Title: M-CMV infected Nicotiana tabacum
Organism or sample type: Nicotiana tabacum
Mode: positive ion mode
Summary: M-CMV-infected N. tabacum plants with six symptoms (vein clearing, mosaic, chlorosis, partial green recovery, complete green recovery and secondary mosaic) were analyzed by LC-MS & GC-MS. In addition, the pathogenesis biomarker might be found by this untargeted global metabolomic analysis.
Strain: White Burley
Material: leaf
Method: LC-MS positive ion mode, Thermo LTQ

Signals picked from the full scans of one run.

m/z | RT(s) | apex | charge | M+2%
117.0 | 218 | 1.2e4 | - | -
225.1 | 219 | 2.5e4 | - | -
380.3 | 219 | 2.4e4 | - | -
242.1 | 219 | 1.3e4 | - | -
410.4 | 219 | 1.1e4 | - | -
343.3 | 219 | 1.7e4 | - | -
98.9 | 219 | 1.5e4 | - | -
364.3 | 219 | 1.1e4 | - | -
300.3 | 219 | 1.7e4 | - | -
566.6 | 219 | 1.6e4 | 1 | 24
459.4 | 219 | 1.2e4 | - | -
536.2 | 219 | 1.0e4 | - | -
327.3 | 220 | 3.6e4 | - | -
272.1 | 220 | 1.3e4 | - | -
588.6 | 220 | 1.2e4 | - | -
750.3 | 220 | 2.7e4 | - | -
147.1 | 220 | 2.1e4 | - | -
325.3 | 220 | 1.3e4 | - | -
406.2 | 221 | 1.8e4 | - | -
541.4 | 221 | 1.5e4 | - | -
334.2 | 221 | 1.3e4 | - | -
218.2 | 221 | 4.0e4 | - | -
411.3 | 221 | 3.0e4 | - | -
271.9 | 221 | 2.8e4 | - | -
354.2 | 221 | 1.8e4 | - | -
839.3 | 221 | 1.7e4 | - | -
468.5 | 221 | 1.6e4 | - | -
469.5 | 221 | 1.6e4 | 1 | -
407.3 | 221 | 1.1e4 | - | -
511.6 | 221 | 1.0e4 | - | -
686.3 | 222 | 2.4e4 | - | -
823.5 | 222 | 2.2e4 | 1 | -
378.4 | 222 | 1.8e4 | - | -
379.4 | 222 | 5.5e4 | - | -
190.1 | 222 | 4.2e4 | - | -
230.1 | 222 | 2.4e4 | - | -
162.2 | 222 | 2.2e4 | - | -
472.3 | 222 | 1.2e4 | - | -
231.2 | 222 | 1.1e4 | - | -
236.1 | 222 | 5.2e4 | - | -
686.4 | 222 | 2.2e4 | - | -
250.2 | 222 | 1.3e4 | - | -
461.4 | 222 | 1.2e4 | - | -
386.3 | 222 | 1.1e4 | - | -
366.2 | 222 | 1.1e4 | - | -
145.1 | 223 | 2.1e4 | - | -
241.2 | 223 | 1.7e4 | - | -
146.1 | 223 | 1.4e4 | - | -
659.4 | 223 | 1.3e4 | - | -
350.4 | 224 | 2.0e4 | - | -
273.1 | 224 | 1.8e4 | - | -
92.2 | 224 | 1.5e4 | - | -
104.0 | 224 | 1.9e4 | - | -
874.9 | 224 | 1.8e4 | - | -
604.4 | 224 | 1.1e4 | - | -
360.3 | 225 | 1.8e4 | - | -
365.3 | 225 | 1.7e4 | - | -
519.2 | 225 | 1.6e4 | - | -
544.5 | 225 | 1.2e4 | - | -
521.5 | 225 | 5.2e4 | - | -
262.1 | 225 | 3.1e4 | - | -
294.2 | 225 | 2.7e4 | - | -
387.6 | 225 | 1.6e4 | - | -
383.3 | 225 | 1.2e4 | - | -
455.4 | 225 | 1.2e4 | - | -
369.8 | 225 | 1.0e4 | - | -
176.1 | 226 | 5.0e4 | 1 | -
159.1 | 226 | 3.3e4 | - | -
263.1 | 226 | 2.6e4 | - | -
245.2 | 226 | 2.6e4 | - | -
401.3 | 226 | 2.0e4 | - | -
347.3 | 226 | 1.9e4 | - | -
348.3 | 226 | 1.5e4 | - | -
821.3 | 226 | 1.2e4 | - | -
275.3 | 226 | 1.1e4 | - | -
239.2 | 226 | 3.4e4 | - | -
270.2 | 226 | 2.9e4 | - | -
839.3 | 227 | 2.9e4 | 1 | -
823.5 | 227 | 1.5e4 | - | -
236.2 | 227 | 4.4e4 | - | -
492.5 | 227 | 2.9e4 | - | -
493.5 | 227 | 2.5e4 | 1 | -
288.1 | 227 | 1.5e4 | - | -
345.3 | 227 | 1.4e4 | - | -
346.3 | 227 | 1.2e4 | - | -
326.2 | 227 | 1.1e4 | - | -
362.2 | 228 | 1.2e4 | - | -
124.0 | 228 | 3.2e4 | - | -
85.0 | 228 | 2.4e4 | - | -
86.3 | 228 | 1.7e4 | - | -
269.3 | 228 | 1.3e4 | - | -
225.1 | 229 | 3.7e4 | - | -
160.2 | 229 | 1.8e4 | - | -
264.2 | 229 | 1.6e4 | - | -
760.2 | 229 | 1.5e4 | - | -
374.4 | 229 | 1.4e4 | - | -
330.3 | 229 | 1.2e4 | - | -
336.3 | 229 | 1.1e4 | - | -
685.3 | 229 | 1.0e4 | - | -
605.2 | 229 | 1.4e4 | - | -
267.2 | 229 | 1.3e4 | - | -
441.3 | 229 | 1.2e4 | - | -
489.6 | 229 | 1.1e4 | - | -
578.6 | 229 | 1.0e4 | - | -
262.1 | 229 | 3.1e4 | - | -
423.5 | 229 | 2.7e4 | 1 | -
283.3 | 229 | 1.4e4 | - | -
167.1 | 230 | 5.9e4 | - | -
299.0 | 230 | 4.7e4 | - | -
172.1 | 230 | 4.1e4 | - | -
300.1 | 230 | 2.3e4 | - | -
312.9 | 230 | 1.8e4 | - | -
534.1 | 230 | 1.6e4 | - | -
535.3 | 230 | 1.0e4 | - | -
149.0 | 230 | 4.7e4 | - | -
312.1 | 230 | 1.0e4 | - | -
257.2 | 231 | 1.2e4 | - | -
377.3 | 231 | 2.9e4 | - | -
361.3 | 231 | 1.9e4 | - | -
345.2 | 231 | 1.6e4 | - | -
359.3 | 231 | 1.3e4 | - | -
346.3 | 231 | 1.2e4 | - | -
378.2 | 232 | 3.8e4 | - | -
383.4 | 232 | 2.5e4 | - | -
258.1 | 232 | 2.3e4 | - | -
379.2 | 232 | 2.2e4 | - | -
376.2 | 232 | 2.2e4 | - | -
237.2 | 232 | 1.8e4 | - | -
360.3 | 232 | 1.8e4 | - | -
382.4 | 232 | 1.6e4 | - | -
538.4 | 232 | 1.3e4 | - | -
384.4 | 232 | 1.2e4 | - | -
406.3 | 232 | 1.2e4 | - | -
411.4 | 232 | 1.2e4 | - | -
518.5 | 232 | 1.1e4 | - | -
320.2 | 232 | 1.1e4 | - | -
398.0 | 232 | 1.1e4 | - | -
259.1 | 232 | 2.9e4 | - | -
319.1 | 232 | 2.2e4 | - | -
232.1 | 232 | 2.2e4 | - | -
188.1 | 232 | 2.0e4 | - | -
445.4 | 232 | 3.6e4 | 1 | -
389.4 | 232 | 3.5e4 | - | -
390.4 | 232 | 2.6e4 | - | -
393.3 | 232 | 2.2e4 | 1 | -
504.4 | 232 | 1.1e4 | - | -
223.2 | 233 | 1.8e4 | - | -
388.2 | 233 | 1.8e4 | - | -
397.4 | 233 | 1.6e4 | - | -
380.3 | 233 | 1.6e4 | - | -
398.4 | 233 | 1.0e4 | - | -
821.2 | 233 | 2.1e4 | 1 | -
321.3 | 233 | 1.9e4 | - | -
823.1 | 233 | 1.8e4 | - | -
396.4 | 233 | 1.1e4 | - | -
313.2 | 234 | 1.6e4 | - | -
459.5 | 234 | 4.4e4 | 1 | -
475.4 | 234 | 2.5e4 | - | -
501.4 | 234 | 1.6e4 | - | -
415.4 | 234 | 1.0e4 | - | -
473.4 | 235 | 4.0e4 | - | -
373.2 | 235 | 3.6e4 | 1 | -
395.4 | 235 | 3.0e4 | - | -
474.4 | 235 | 2.4e4 | - | -
510.1 | 235 | 1.3e4 | - | -
217.2 | 235 | 5.4e4 | - | -
476.4 | 235 | 4.6e4 | - | -
477.5 | 235 | 4.0e4 | - | -
250.2 | 235 | 2.6e4 | - | -
478.5 | 235 | 2.6e4 | - | -
482.8 | 235 | 2.1e4 | - | -
222.2 | 235 | 1.7e4 | - | -
372.4 | 235 | 1.4e4 | - | -
620.3 | 235 | 1.4e4 | - | -
323.2 | 235 | 1.3e4 | - | -
233.2 | 236 | 5.4e4 | - | -
467.3 | 236 | 2.8e4 | 1 | 26
193.3 | 236 | 2.7e4 | - | -
216.2 | 236 | 2.2e4 | - | -
293.3 | 236 | 1.8e4 | - | -
436.3 | 236 | 1.3e4 | - | -
519.0 | 236 | 1.3e4 | - | -
362.2 | 236 | 2.2e4 | - | -
363.3 | 236 | 2.2e4 | 1 | -
338.3 | 236 | 2.1e4 | - | -
602.8 | 236 | 1.5e4 | - | -
414.3 | 236 | 1.4e4 | - | -
282.1 | 236 | 1.2e4 | - | -
367.3 | 237 | 1.3e4 | - | -
357.3 | 237 | 2.1e4 | - | -
451.3 | 237 | 1.3e4 | - | -
92.2 | 237 | 1.3e4 | - | -
138.1 | 237 | 1.2e4 | - | -
334.3 | 237 | 1.1e4 | - | -
355.3 | 238 | 4.1e4 | - | -
356.3 | 238 | 3.0e4 | - | -
420.4 | 238 | 2.0e4 | - | -
333.2 | 238 | 2.0e4 | - | -
316.3 | 238 | 1.6e4 | - | -
351.3 | 238 | 1.5e4 | - | -
433.3 | 238 | 1.4e4 | - | -
452.1 | 238 | 1.3e4 | - | -
315.4 | 238 | 1.3e4 | - | -
310.2 | 238 | 1.3e4 | - | -
425.4 | 238 | 1.2e4 | - | -
422.2 | 238 | 1.2e4 | - | -
238.2 | 238 | 2.8e4 | - | -
306.1 | 238 | 2.7e4 | - | -
421.2 | 238 | 2.3e4 | - | -
220.2 | 238 | 1.4e4 | - | -
431.3 | 238 | 1.3e4 | 1 | -
518.5 | 238 | 1.1e4 | - | -
354.4 | 238 | 1.1e4 | - | -
490.3 | 239 | 1.3e4 | - | -
405.3 | 239 | 1.2e4 | - | -
522.5 | 239 | 1.0e4 | - | -
441.4 | 239 | 1.2e4 | - | -
320.1 | 239 | 4.7e4 | - | -
605.2 | 239 | 1.5e4 | - | -
463.3 | 239 | 1.0e4 | - | -
624.4 | 240 | 3.3e4 | - | -
323.4 | 240 | 2.7e4 | - | -
603.2 | 240 | 2.7e4 | 1 | -
318.3 | 240 | 2.3e4 | - | -
601.6 | 240 | 1.3e4 | - | -
404.3 | 240 | 1.3e4 | - | -
401.2 | 240 | 1.1e4 | - | -
821.1 | 240 | 1.1e4 | - | -
290.1 | 240 | 1.1e4 | - | -
322.2 | 240 | 1.0e4 | - | -
276.2 | 240 | 1.0e4 | - | -
262.2 | 240 | 3.4e4 | - | -
457.3 | 240 | 1.5e4 | - | -
292.3 | 240 | 1.3e4 | - | -
479.4 | 240 | 1.1e4 | - | -
264.2 | 241 | 2.9e4 | - | -
265.3 | 241 | 1.1e4 | - | -
511.6 | 241 | 1.0e4 | - | -
610.3 | 241 | 1.0e4 | - | -
173.1 | 241 | 5.4e4 | - | -
394.3 | 241 | 2.8e4 | - | -
454.5 | 241 | 1.3e4 | - | -
460.6 | 241 | 1.2e4 | - | -
282.2 | 241 | 4.4e4 | 1 | -
224.2 | 241 | 3.5e4 | - | -
105.9 | 242 | 5.9e4 | - | -
225.2 | 242 | 3.2e4 | - | -
346.2 | 242 | 2.4e4 | - | -
115.1 | 242 | 2.2e4 | - | -
247.2 | 242 | 2.0e4 | - | -
246.2 | 242 | 1.9e4 | - | -
536.3 | 242 | 1.4e4 | - | -
248.1 | 242 | 1.2e4 | - | -
366.3 | 242 | 1.0e4 | - | -
308.3 | 242 | 3.7e4 | - | -
226.2 | 242 | 2.1e4 | - | -
524.4 | 243 | 1.2e4 | - | -
475.9 | 243 | 1.2e4 | - | -
526.4 | 243 | 1.2e4 | - | -
458.6 | 243 | 1.1e4 | - | -
523.5 | 243 | 1.0e4 | - | -
459.3 | 243 | 5.4e4 | 1 | 18
413.4 | 243 | 1.9e4 | - | -
476.4 | 243 | 1.3e4 | - | -
408.3 | 243 | 1.0e4 | - | -
481.4 | 244 | 3.2e4 | 1 | -
845.6 | 244 | 2.4e4 | 1 | -
380.2 | 244 | 1.9e4 | - | -
533.6 | 244 | 1.4e4 | - | -
475.5 | 244 | 1.3e4 | - | -
296.1 | 244 | 1.3e4 | - | -
92.1 | 244 | 1.2e4 | - | -
478.4 | 244 | 1.1e4 | - | -
455.4 | 244 | 1.1e4 | - | -
192.1 | 244 | 2.4e4 | - | -
359.2 | 244 | 1.4e4 | - | -
399.3 | 244 | 1.3e4 | - | -
340.4 | 244 | 1.3e4 | - | -
404.5 | 245 | 2.1e4 | - | -
294.3 | 245 | 1.6e4 | - | -
534.2 | 245 | 1.1e4 | - | -
450.3 | 245 | 1.3e4 | - | -
308.2 | 246 | 2.5e4 | - | -
130.1 | 246 | 2.1e4 | - | -
392.2 | 246 | 2.1e4 | - | -
451.3 | 246 | 1.6e4 | - | -
868.7 | 246 | 1.3e4 | - | -
555.6 | 246 | 1.1e4 | - | -
416.2 | 247 | 2.8e4 | 1 | -
837.5 | 247 | 1.6e4 | - | -
843.5 | 247 | 4.6e4 | 1 | -
249.2 | 247 | 2.9e4 | - | -
101.0 | 247 | 1.8e4 | - | -
243.2 | 247 | 1.2e4 | - | -
354.3 | 247 | 1.0e4 | - | -
244.1 | 247 | 6.0e4 | 1 | -
268.2 | 247 | 2.2e4 | - | -
370.4 | 248 | 1.4e4 | - | -
290.3 | 248 | 1.3e4 | - | -
528.2 | 248 | 1.1e4 | - | -
191.2 | 248 | 2.1e4 | - | -
298.3 | 248 | 1.5e4 | - | -
446.3 | 248 | 1.3e4 | - | -
492.4 | 248 | 1.1e4 | - | -
264.2 | 249 | 2.3e4 | - | -
251.2 | 249 | 1.2e4 | - | -
590.6 | 250 | 2.5e4 | - | -
108.0 | 250 | 1.3e4 | - | -
330.3 | 250 | 1.9e4 | - | -
519.9 | 250 | 2.2e4 | - | -
553.3 | 250 | 1.8e4 | - | -
97.8 | 251 | 5.5e4 | - | -
299.2 | 251 | 4.7e4 | - | -
209.2 | 251 | 4.6e4 | - | -
548.3 | 251 | 4.5e4 | 1 | -
216.2 | 251 | 3.8e4 | - | -
305.2 | 251 | 3.3e4 | - | -
752.1 | 251 | 3.0e4 | 1 | -
389.4 | 251 | 2.6e4 | - | -
293.5 | 251 | 2.6e4 | - | -
277.2 | 251 | 2.5e4 | - | -
525.5 | 251 | 2.0e4 | - | -
757.6 | 251 | 1.9e4 | - | -
758.5 | 251 | 1.8e4 | - | -
554.3 | 251 | 1.6e4 | - | -
238.2 | 251 | 1.6e4 | - | -
242.3 | 251 | 1.3e4 | - | -
353.4 | 251 | 3.5e4 | 1 | -
483.2 | 251 | 3.5e4 | 1 | -
241.2 | 251 | 3.4e4 | - | -
439.3 | 251 | 1.8e4 | - | -
505.3 | 251 | 1.6e4 | 1 | -
412.5 | 251 | 1.4e4 | - | -
399.5 | 251 | 1.2e4 | - | -
411.4 | 251 | 1.2e4 | - | -
640.3 | 251 | 1.0e4 | - | -
179.1 | 251 | 1.0e4 | - | -
482.9 | 252 | 2.9e4 | 1 | -
606.3 | 252 | 2.9e4 | - | -
805.4 | 252 | 1.8e4 | - | -
482.4 | 252 | 1.8e4 | - | -
611.5 | 252 | 1.7e4 | 1 | 29
346.4 | 252 | 1.7e4 | - | -
420.4 | 252 | 1.6e4 | - | -
331.3 | 252 | 1.6e4 | - | -
394.3 | 252 | 1.5e4 | - | -
369.4 | 252 | 1.1e4 | - | -
329.4 | 252 | 1.1e4 | - | -
207.2 | 253 | 3.0e4 | - | -
380.4 | 253 | 1.7e4 | - | -
240.2 | 253 | 1.6e4 | - | -
231.2 | 253 | 1.4e4 | - | -
406.6 | 253 | 1.2e4 | - | -
432.4 | 253 | 1.1e4 | - | -
218.1 | 253 | 4.5e4 | - | -
407.3 | 253 | 2.9e4 | - | -
402.2 | 253 | 2.3e4 | 1 | -
226.2 | 253 | 1.9e4 | - | -
536.1 | 253 | 1.6e4 | - | -
194.1 | 253 | 6.0e4 | - | -
434.4 | 253 | 1.8e4 | - | -
356.3 | 253 | 1.4e4 | - | -
865.3 | 253 | 1.0e4 | - | -
522.4 | 254 | 1.5e4 | - | -
435.3 | 254 | 1.2e4 | - | -
250.2 | 254 | 4.7e4 | - | -
391.3 | 254 | 4.6e4 | - | -
390.3 | 254 | 4.0e4 | - | -
389.4 | 254 | 2.3e4 | - | -
395.4 | 254 | 2.1e4 | - | -
255.2 | 254 | 1.7e4 | - | -
523.4 | 254 | 1.6e4 | - | -
362.2 | 254 | 1.3e4 | - | -
328.3 | 254 | 1.3e4 | - | -
462.3 | 254 | 1.2e4 | - | -
413.4 | 255 | 2.9e4 | - | -
318.3 | 255 | 2.1e4 | - | -
323.3 | 255 | 1.6e4 | - | -
327.3 | 255 | 1.4e4 | - | -
409.3 | 255 | 1.4e4 | - | -
260.1 | 255 | 4.0e4 | - | -
309.2 | 255 | 3.7e4 | - | -
367.4 | 255 | 1.6e4 | - | -
266.2 | 255 | 1.2e4 | - | -
538.7 | 255 | 1.1e4 | - | -
440.4 | 255 | 1.0e4 | - | -
238.2 | 256 | 2.7e4 | - | -
549.2 | 256 | 1.6e4 | 1 | -
461.6 | 256 | 1.4e4 | - | -
954.5 | 257 | 2.5e4 | 1 | -
368.3 | 257 | 1.3e4 | - | -
519.2 | 257 | 1.1e4 | - | -
268.1 | 257 | 3.3e4 | - | -
433.4 | 257 | 3.1e4 | - | -
105.2 | 257 | 2.7e4 | - | -
640.3 | 257 | 2.1e4 | - | -
807.4 | 257 | 1.5e4 | - | -
298.2 | 257 | 1.3e4 | - | -
645.4 | 257 | 1.3e4 | - | -
430.5 | 257 | 1.1e4 | - | -
